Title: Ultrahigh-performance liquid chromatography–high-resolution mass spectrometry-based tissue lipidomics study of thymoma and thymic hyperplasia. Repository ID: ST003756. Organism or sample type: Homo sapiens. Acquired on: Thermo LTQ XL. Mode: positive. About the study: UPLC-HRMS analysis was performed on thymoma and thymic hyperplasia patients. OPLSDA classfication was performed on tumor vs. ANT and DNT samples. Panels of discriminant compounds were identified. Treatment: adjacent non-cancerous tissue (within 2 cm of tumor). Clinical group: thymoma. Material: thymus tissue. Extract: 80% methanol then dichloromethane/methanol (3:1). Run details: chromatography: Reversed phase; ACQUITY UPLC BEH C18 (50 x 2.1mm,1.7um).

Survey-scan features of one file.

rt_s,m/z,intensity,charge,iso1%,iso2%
53,726.564,1.6e4,1,64,-
53,656.486,1.5e4,-,-,-
53,296.331,1.3e4,-,-,-
53,674.461,1.1e4,1,39,-
53,852.579,9.8e3,-,-,-
53,411.055,9.2e3,-,-,-
53,311.294,7.7e3,-,-,-
53,429.416,7.5e3,-,-,-
53,896.604,6.8e3,-,-,-
53,400.341,6.0e3,-,-,-
53,511.347,5.9e3,-,-,-
53,545.374,5.5e3,-,-,-
53,412.043,5.3e3,-,-,-
53,485.288,5.1e3,-,-,-
54,336.326,4.0e4,1,14,-
54,468.389,3.6e4,1,22,-
54,512.415,2.6e4,1,20,-
54,399.394,2.6e4,1,15,-
54,410.047,1.3e4,-,-,-
54,312.326,1.2e4,-,-,-
54,654.330,1.2e4,-,-,-
54,583.393,1.2e4,-,-,-
54,456.113,1.2e4,-,-,-
54,526.407,1.0e4,-,-,-
54,614.481,9.4e3,-,-,-
54,458.108,8.4e3,3,44,-
54,501.344,8.2e3,-,-,-
54,658.508,7.2e3,-,-,-
54,808.552,7.1e3,1,69,-
54,632.448,6.9e3,-,-,-
54,443.395,6.9e3,-,-,-
54,265.008,6.8e3,-,-,-
54,252.233,6.1e3,-,-,-
54,353.352,6.1e3,-,-,-
54,228.233,5.4e3,-,-,-
54,520.433,4.5e3,-,-,-
54,371.362,4.4e3,-,-,-
54,415.389,4.4e3,-,-,-
54,437.344,4.3e3,-,-,-
54,360.362,4.0e3,-,-,-
55,278.248,3.8e4,-,-,-
55,103.122,1.9e4,-,-,-
55,764.526,1.0e4,-,-,-
55,593.596,6.7e3,-,-,-
55,430.416,6.4e3,-,-,-
55,295.275,5.7e3,-,-,-
55,513.352,5.3e3,-,-,-
55,350.378,4.2e3,-,-,-
56,496.339,4.7e4,1,18,-
56,116.143,3.5e4,-,-,-
56,424.363,3.3e4,1,14,21
56,299.306,2.8e4,1,15,-
56,328.357,2.1e4,-,-,-
56,666.549,1.4e4,1,37,-
56,522.353,1.4e4,-,-,-
56,720.500,1.4e4,-,-,-
56,523.357,9.8e3,-,-,-
56,310.347,7.0e3,-,-,-
56,384.366,6.5e3,-,-,-
56,384.327,6.1e3,-,-,-
56,323.306,5.4e3,-,-,-
56,569.389,5.0e3,-,-,-
56,523.210,4.6e3,-,-,-
56,175.164,4.4e3,-,-,-
56,398.362,3.7e3,-,-,-
57,326.305,4.4e4,1,14,-
57,526.430,2.0e4,-,-,-
57,570.456,1.3e4,-,-,-
57,370.404,1.1e4,-,-,-
57,457.434,1.1e4,-,-,-
57,374.302,1.1e4,-,-,-
57,676.475,8.4e3,-,-,-
57,364.342,7.5e3,-,-,-
57,508.434,6.7e3,-,-,-
57,319.284,5.7e3,-,-,-
57,420.331,5.5e3,-,-,-
57,816.875,4.5e3,-,-,-
57,443.419,4.3e3,-,-,-
57,408.367,3.7e3,-,-,-
58,482.404,3.0e4,1,22,-
58,254.248,2.8e4,-,-,-
58,275.259,1.7e4,-,-,-
58,346.347,1.5e4,-,-,-
58,245.733,1.3e4,-,-,-
58,446.419,1.0e4,-,-,-
58,338.334,1.0e4,-,-,-
58,463.376,9.7e3,-,-,-
58,480.307,9.5e3,-,-,-
58,242.248,6.9e3,-,-,-
58,521.538,5.1e3,-,-,-
58,429.420,4.6e3,-,-,-
58,325.366,4.2e3,-,-,-
58,384.317,3.4e3,-,-,-
58,438.378,3.2e4,1,24,-
58,292.285,3.2e4,-,-,-
58,384.360,1.5e4,1,27,-
58,328.321,1.2e4,-,-,-
58,533.503,1.1e4,-,-,-
58,429.368,7.4e3,-,-,-
58,320.315,3.9e3,-,-,-
